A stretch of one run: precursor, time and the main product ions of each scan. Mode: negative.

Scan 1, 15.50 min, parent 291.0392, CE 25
Peak	Peak m/z	Rel. Int.
1	291.0002	44
2	291.0388	1000
3	291.0765	33
4	291.1949	49

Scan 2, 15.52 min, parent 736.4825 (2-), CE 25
Peak	Peak m/z	Rel. Int.
1	77.4992	53
2	152.9949	81
3	160.1307	59
4	168.0325	65
5	185.6729	52
6	268.8801	62
7	279.2305	1000
8	301.5277	130
9	301.5623	62
10	305.2466	346
11	315.1023	58
12	415.2217	301
13	430.8849	58
14	476.0390	61
15	631.3333	64
16	921.3732	57
17	1215.2124	68
18	1394.3710	68

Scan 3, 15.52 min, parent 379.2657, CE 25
Peak	Peak m/z	Rel. Int.
1	78.6685	249
2	168.7479	270
3	174.9548	1000

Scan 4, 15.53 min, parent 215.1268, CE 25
Peak	Peak m/z	Rel. Int.
1	214.9590	6
2	215.0079	1000
3	215.0468	7
4	215.0565	9

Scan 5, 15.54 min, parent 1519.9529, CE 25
Peak	Peak m/z	Rel. Int.
1	78.6588	438
2	89.2188	374
3	97.8497	422
4	152.9928	507
5	227.6826	913
6	279.2310	1000
7	301.5173	588
8	301.5542	699
9	388.8249	416
10	415.2215	649
11	756.0763	520
12	937.6368	437

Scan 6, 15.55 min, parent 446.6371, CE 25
Peak	Peak m/z	Rel. Int.
1	126.9030	1000
2	144.8909	182
3	174.9534	181
4	199.0056	151

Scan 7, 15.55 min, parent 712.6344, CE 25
Peak	Peak m/z	Rel. Int.
1	79.9132	763
2	168.0201	1000
3	178.8966	764
4	492.0358	797

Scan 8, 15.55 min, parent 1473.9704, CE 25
Peak	Peak m/z	Rel. Int.
1	78.9573	193
2	96.9677	23
3	152.9939	340
4	279.2309	1000
5	280.2341	37
6	305.2462	202
7	415.2231	384
8	433.2327	148
9	441.2370	47
10	695.4618	172
11	721.4780	163
12	831.4518	22
13	1473.9644	75

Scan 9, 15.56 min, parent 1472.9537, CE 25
Peak	Peak m/z	Rel. Int.
1	78.9575	119
2	152.9938	273
3	253.2152	68
4	254.9426	31
5	255.2303	62
6	279.2309	1000
7	280.2345	360
8	281.2397	48
9	389.2093	23
10	391.2206	38
11	415.2229	285
12	416.2256	116
13	417.2323	40
14	433.2306	58
15	695.4525	53
16	719.4605	38
17	853.4322	82
18	854.4337	144
19	855.4411	122
20	923.1633	23

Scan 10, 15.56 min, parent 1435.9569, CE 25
Peak	Peak m/z	Rel. Int.
1	78.9573	209
2	146.0861	57
3	152.9940	385
4	202.1233	62
5	230.2050	86
6	267.2310	317
7	279.2311	1000
8	332.9234	65
9	378.7297	60
10	403.2224	92
11	415.2242	412
12	433.2335	215
13	641.5173	65
14	683.4657	234
15	695.4604	214
16	933.2841	65
17	963.0226	71
18	1435.9575	160

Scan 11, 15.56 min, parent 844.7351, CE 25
Peak	Peak m/z	Rel. Int.
1	210.8410	140
2	211.0817	145
3	229.2513	206
4	279.2297	1000
5	392.4070	181
6	409.2979	183
7	467.9047	158
8	598.1396	150
9	598.2486	196

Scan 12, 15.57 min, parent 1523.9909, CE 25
Peak	Peak m/z	Rel. Int.
1	78.9574	294
2	97.8689	53
3	98.2615	52
4	124.1921	51
5	152.9936	530
6	227.3728	158
7	273.6721	56
8	279.2311	1000
9	280.2350	85
10	301.5398	92
11	305.2464	163
12	307.2630	283
13	327.1896	56
14	327.2306	126
15	415.2233	431
16	433.2339	150
17	551.9040	58
18	723.4957	134
19	743.4631	159
20	793.5576	55
21	880.4384	67
22	1029.8438	63

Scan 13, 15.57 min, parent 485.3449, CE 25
Peak	Peak m/z	Rel. Int.
1	111.0797	1000
2	173.0796	432
3	204.8938	142
4	229.1058	425
5	229.9421	176
6	247.1165	525
7	255.2304	955
8	322.1209	133
9	485.3460	464

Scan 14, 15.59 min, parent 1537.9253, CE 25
Peak	Peak m/z	Rel. Int.
1	75.0758	217
2	97.0042	162
3	98.2621	230
4	124.7792	183
5	178.9995	197
6	279.2301	1000
7	415.2237	280
8	460.3724	204
9	588.1847	265
10	949.1472	209
11	1292.5750	341

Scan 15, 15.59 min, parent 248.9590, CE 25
Peak	Peak m/z	Rel. Int.
1	94.9982	22
2	99.9237	52
3	112.9838	1000
4	115.9187	31
5	180.9109	42
6	202.9257	26
7	231.1009	27

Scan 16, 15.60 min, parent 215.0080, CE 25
Peak	Peak m/z	Rel. Int.
1	214.9593	7
2	214.9688	5
3	215.0079	1000
4	215.0564	7
5	215.0697	5

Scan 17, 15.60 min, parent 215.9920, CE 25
Peak	Peak m/z	Rel. Int.
1	125.8713	5
2	144.0070	23
3	157.8613	6
4	215.9914	1000

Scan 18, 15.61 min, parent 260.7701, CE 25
Peak	Peak m/z	Rel. Int.
1	125.0955	124
2	126.9031	1000
3	187.0958	282
4	212.1057	21
5	260.7700	916

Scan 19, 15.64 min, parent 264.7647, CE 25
Peak	Peak m/z	Rel. Int.
1	96.9581	82
2	103.1092	21
3	126.9032	1000
4	220.8111	30
5	229.2748	29
6	264.7646	794

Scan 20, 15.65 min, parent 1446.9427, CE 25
Peak	Peak m/z	Rel. Int.
1	78.0382	32
2	78.9572	71
3	139.1013	31
4	152.9940	324
5	168.0312	31
6	227.2615	61
7	227.2836	38
8	253.2151	457
9	254.8800	34
10	279.2308	1000
11	280.2336	82
12	281.2464	347
13	322.7296	30
14	389.2070	117
15	415.2226	313
16	417.2393	68
17	591.2057	56
18	827.4172	169
19	829.4351	91
20	853.4442	65
21	855.4513	197
22	1446.9227	113

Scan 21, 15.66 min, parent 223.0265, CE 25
Peak	Peak m/z	Rel. Int.
1	179.1057	16
2	191.9057	15
3	223.0263	1000

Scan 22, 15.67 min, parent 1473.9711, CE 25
Peak	Peak m/z	Rel. Int.
1	78.9573	176
2	96.9679	27
3	152.9938	365
4	279.2311	1000
5	280.2353	94
6	281.2462	137
7	303.2306	98
8	305.2454	85
9	415.2228	392
10	416.2275	32
11	417.2376	41
12	433.2343	148
13	439.2255	25
14	441.2447	20
15	695.4619	102
16	697.4779	64
17	719.4623	69
18	721.4809	94
19	854.4460	28
20	855.4465	34
21	856.4577	21
22	1473.9647	75

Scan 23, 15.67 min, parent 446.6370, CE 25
Peak	Peak m/z	Rel. Int.
1	126.9031	1000
2	165.1156	143
3	174.9534	131
4	311.1259	144
5	416.3849	129

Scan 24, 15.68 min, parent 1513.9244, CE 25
Peak	Peak m/z	Rel. Int.
1	78.6659	469
2	130.8796	436
3	210.1709	472
4	230.2723	524
5	260.5877	373
6	279.2307	1000
7	554.9556	445
8	712.4993	547
9	998.0392	445

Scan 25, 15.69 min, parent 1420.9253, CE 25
Peak	Peak m/z	Rel. Int.
1	152.9939	365
2	227.1992	208
3	253.2165	483
4	256.0926	163
5	279.2297	1000
6	281.2464	453
7	415.2224	255
8	822.7783	159
9	832.1813	174
10	855.4445	201
11	1189.5027	206

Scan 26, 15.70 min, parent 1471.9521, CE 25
Peak	Peak m/z	Rel. Int.
1	78.9574	43
2	98.1359	23
3	99.9785	31
4	104.0913	22
5	110.9235	33
6	137.8321	26
7	144.8826	29
8	152.9937	188
9	279.2309	1000
10	280.2351	134
11	281.2474	116
12	296.2632	23
13	415.2238	291
14	416.2252	50
15	696.6498	27
16	853.4366	199
17	854.4407	139
18	855.4387	114
19	1471.9503	169

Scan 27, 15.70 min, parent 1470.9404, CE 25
Peak	Peak m/z	Rel. Int.
1	78.9574	42
2	96.0357	38
3	152.9939	189
4	208.9184	36
5	279.2309	1000
6	280.2352	71
7	328.9231	34
8	415.2227	249
9	444.0684	36
10	477.1834	43
11	536.6081	39
12	718.8643	43
13	853.4379	263
14	854.4329	46
15	993.1841	39
16	1470.9565	50

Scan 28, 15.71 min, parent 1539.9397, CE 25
Peak	Peak m/z	Rel. Int.
1	78.4929	159
2	78.8809	176
3	79.3620	170
4	82.4274	175
5	229.2515	309
6	279.2312	1000
7	301.5450	247
8	303.0161	162
9	314.2237	184
10	415.2202	324
11	478.0869	164
12	853.4420	275
13	1180.8088	217
14	1471.9431	495
15	1497.9716	189

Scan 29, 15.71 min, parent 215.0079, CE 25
Peak	Peak m/z	Rel. Int.
1	214.9591	6
2	215.0079	1000
3	215.0471	6
4	215.0568	9
5	215.1266	6

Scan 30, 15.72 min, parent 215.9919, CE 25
Peak	Peak m/z	Rel. Int.
1	144.0073	26
2	215.9916	1000

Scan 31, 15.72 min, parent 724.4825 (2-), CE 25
Peak	Peak m/z	Rel. Int.
1	76.5552	42
2	78.6678	52
3	80.2044	43
4	141.7867	42
5	152.9939	73
6	177.8225	43
7	230.5787	46
8	232.0000	56
9	279.2313	1000
10	280.2297	52
11	281.2469	376
12	290.0481	57
13	381.4805	47
14	415.2250	223
15	469.6665	44

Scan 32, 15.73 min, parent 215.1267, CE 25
Peak	Peak m/z	Rel. Int.
1	214.9585	9
2	215.0079	1000

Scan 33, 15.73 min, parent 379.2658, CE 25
Peak	Peak m/z	Rel. Int.
1	79.0956	988
2	84.4612	744
3	90.1963	882
4	101.4149	954
5	117.7990	842
6	168.0442	1000
7	171.9790	992

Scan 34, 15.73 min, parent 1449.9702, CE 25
Peak	Peak m/z	Rel. Int.
1	78.9574	171
2	96.9678	24
3	152.9939	358
4	279.2310	1000
5	280.2342	52
6	281.2464	170
7	415.2228	408
8	416.2266	24
9	417.2377	39
10	433.2334	147
11	695.4615	231
12	696.4644	29
13	697.4769	174
14	831.4531	22
15	833.4644	21
16	1449.9746	85

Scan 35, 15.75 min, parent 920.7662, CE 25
Peak	Peak m/z	Rel. Int.
1	110.9302	314
2	149.8998	261
3	229.7535	325
4	251.1094	271
5	283.2419	352
6	327.2312	1000
7	771.2685	261

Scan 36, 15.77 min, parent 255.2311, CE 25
Peak	Peak m/z	Rel. Int.
1	105.4539	26
2	110.9219	28
3	122.0801	24
4	126.9034	46
5	170.1872	26
6	211.1310	39
7	227.5659	51
8	227.5904	42
9	255.2308	1000

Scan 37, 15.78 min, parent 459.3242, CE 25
Peak	Peak m/z	Rel. Int.
1	85.9186	38
2	86.8800	41
3	431.3701	46
4	459.3240	1000

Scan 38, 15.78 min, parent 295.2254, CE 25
Peak	Peak m/z	Rel. Int.
1	168.0344	48
2	273.8847	41
3	295.2256	1000

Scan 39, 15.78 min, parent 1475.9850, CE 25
Peak	Peak m/z	Rel. Int.
1	78.9573	187
2	96.9678	29
3	152.9940	354
4	279.2311	1000
5	280.2343	94
6	281.2462	66
7	305.2461	45
8	307.2621	135
9	415.2230	370
10	416.2263	36
11	433.2329	132
12	443.2546	33
13	695.4619	149
14	697.4819	31
15	721.4727	33
16	723.4937	132
17	1475.9862	51

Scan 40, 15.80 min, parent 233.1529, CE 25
Peak	Peak m/z	Rel. Int.
1	77.0187	26
2	97.0641	144
3	99.9240	38
4	100.9240	100
5	115.9191	40
6	116.9191	108
7	117.9269	80
8	141.0542	27
9	144.9515	49
10	145.9221	64
11	159.0644	312
12	168.0326	24
13	174.9035	26
14	175.9120	23
15	176.9412	67
16	187.9332	54
17	188.9406	211
18	219.9243	40
19	224.1841	30
20	226.7714	44
21	233.1529	1000

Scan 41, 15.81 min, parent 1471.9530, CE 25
Peak	Peak m/z	Rel. Int.
1	78.9574	39
2	106.9198	25
3	145.0115	26
4	152.9943	194
5	165.0946	26
6	211.0316	25
7	231.2653	44
8	279.2309	1000
9	280.2339	39
10	281.2467	237
11	344.3036	26
12	415.2229	291
13	417.2378	41
14	623.9074	29
15	853.4301	190
16	855.4437	183
17	869.2452	30
18	1038.8839	30
19	1065.6952	29
20	1471.9509	224

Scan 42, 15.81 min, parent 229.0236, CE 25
Peak	Peak m/z	Rel. Int.
1	211.1316	12
2	229.0235	1000

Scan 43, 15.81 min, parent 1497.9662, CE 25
Peak	Peak m/z	Rel. Int.
1	80.9069	81
2	152.9943	279
3	171.1393	87
4	279.2316	1000
5	280.2360	83
6	281.2466	130
7	307.2625	149
8	388.7768	81
9	415.2227	303
10	490.1234	85
11	697.9363	97
12	853.4425	131
13	879.4497	84
14	881.4722	112
15	1497.9750	179

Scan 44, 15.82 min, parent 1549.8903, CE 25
Peak	Peak m/z	Rel. Int.
1	80.7981	214
2	88.5561	238
3	107.3951	216
4	152.9946	370
5	172.8853	230
6	212.0482	266
7	257.4283	258
8	279.2308	1000
9	623.1385	471
10	711.9955	232

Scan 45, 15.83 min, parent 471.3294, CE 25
Peak	Peak m/z	Rel. Int.
1	97.0642	1000
2	110.9378	241
3	113.0227	263
4	159.0642	523
5	181.8821	191
6	215.0904	489
7	233.1007	453
8	255.2310	984
9	471.3325	307

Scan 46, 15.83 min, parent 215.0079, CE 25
Peak	Peak m/z	Rel. Int.
1	214.9584	9
2	215.0078	1000

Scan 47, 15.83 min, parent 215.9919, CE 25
Peak	Peak m/z	Rel. Int.
1	144.0071	21
2	215.9914	1000

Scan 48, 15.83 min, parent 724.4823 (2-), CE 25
Peak	Peak m/z	Rel. Int.
1	78.6579	45
2	126.2055	49
3	152.9939	101
4	169.0786	44
5	172.4114	43
6	195.6887	41
7	214.8091	53
8	279.2308	1000
9	281.2477	372
10	379.9907	42
11	415.2224	269
12	485.3428	56
13	777.3495	52
14	856.7549	44
15	950.6967	51
16	967.1012	46
17	1284.8400	50

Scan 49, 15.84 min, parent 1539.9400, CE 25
Peak	Peak m/z	Rel. Int.
1	77.2058	62
2	89.1896	63
3	110.9294	58
4	116.0901	63
5	131.0358	63
6	152.9939	254
7	156.2875	71
8	168.6386	91
9	170.1224	70
10	174.7140	66
11	227.7140	166
12	279.2307	1000
13	281.2462	249
14	301.5564	69
15	352.1611	80
16	410.5569	65
17	415.2204	340
18	853.4357	222
19	855.4491	224
20	1471.9563	376

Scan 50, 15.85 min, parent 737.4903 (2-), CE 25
Peak	Peak m/z	Rel. Int.
1	78.9572	53
2	79.4751	42
3	79.6275	48
4	85.6586	44
5	110.9230	44
6	151.2084	45
7	152.9941	111
8	168.6347	45
9	231.5103	52
10	279.2305	1000
11	280.2333	122
12	281.2470	305
13	293.1455	45
14	301.5511	59
15	305.2457	214
16	307.2619	205
17	308.2675	64
18	340.8038	49
19	407.2717	43
20	415.2206	225
21	417.2367	51
22	890.4571	51

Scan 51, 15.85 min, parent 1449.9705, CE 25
Peak	Peak m/z	Rel. Int.
1	78.9574	181
2	96.9677	25
3	152.9939	354
4	279.2310	1000
5	280.2337	65
6	281.2466	172
7	415.2228	372
8	416.2260	41
9	417.2373	31
10	433.2332	136
11	695.4614	217
12	696.4655	46
13	697.4764	148
14	831.4478	21
15	1449.9730	58

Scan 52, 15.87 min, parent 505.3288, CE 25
Peak	Peak m/z	Rel. Int.
1	127.9752	211
2	206.7742	171
3	210.2301	170
4	342.0403	180
5	347.1720	161
6	459.3213	1000

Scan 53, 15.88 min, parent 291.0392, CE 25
Peak	Peak m/z	Rel. Int.
1	126.1216	28
2	200.0882	27
3	291.0390	1000

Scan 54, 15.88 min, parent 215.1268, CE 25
Peak	Peak m/z	Rel. Int.
1	214.9582	9
2	215.0078	1000
3	215.0468	6
4	215.0558	5
5	215.1257	6

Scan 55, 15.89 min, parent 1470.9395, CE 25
Peak	Peak m/z	Rel. Int.
1	152.9944	178
2	248.0044	62
3	269.3361	70
4	279.2309	1000
5	392.2789	61
6	415.2238	178
7	853.4349	249

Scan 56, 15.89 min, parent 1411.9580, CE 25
Peak	Peak m/z	Rel. Int.
1	78.9575	836
2	152.9942	784
3	201.8066	523
4	279.2294	1000
5	293.6901	635
6	306.8275	536
7	385.4316	595
8	452.8836	565

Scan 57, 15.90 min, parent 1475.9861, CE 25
Peak	Peak m/z	Rel. Int.
1	78.9573	203
2	96.9678	27
3	152.9940	440
4	227.2668	27
5	255.2315	39
6	279.2310	1000
7	280.2345	98
8	281.2463	188
9	305.2461	187
10	307.2619	69
11	391.2245	21
12	415.2226	417
13	416.2286	32
14	417.2359	47
15	433.2332	135
16	441.2383	41
17	695.4622	102
18	697.4756	109
19	721.4776	120
20	723.4929	86
21	1475.9856	58

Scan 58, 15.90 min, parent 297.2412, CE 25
Peak	Peak m/z	Rel. Int.
1	76.0388	17
2	297.2408	1000

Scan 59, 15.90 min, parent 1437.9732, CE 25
Peak	Peak m/z	Rel. Int.
1	75.9398	34
2	78.9573	307
3	96.9680	41
4	152.9938	537
5	194.9514	37
6	253.2150	67
7	265.2135	40
8	267.2308	402
9	279.2310	1000
10	280.2346	52
11	281.2463	281
12	403.2229	155
13	415.2219	415
14	417.2369	41
15	421.2358	59
16	433.2335	147
17	683.4620	171
18	685.4764	83
19	695.4609	81
20	697.4756	148
21	1437.9706	138

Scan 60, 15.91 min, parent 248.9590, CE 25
Peak	Peak m/z	Rel. Int.
1	99.9236	56
2	112.9838	1000
3	115.9194	31
4	182.1711	29

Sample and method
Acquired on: Thermo Q Exactive Plus Orbitrap
Sample: method: negative mode, reversed phase C18; run type: pooled QC; material: Liver; chromatography: Reversed phase; ACQUITY UPLC CSH C18 (100 x 2.1mm,1.7um)
Dataset: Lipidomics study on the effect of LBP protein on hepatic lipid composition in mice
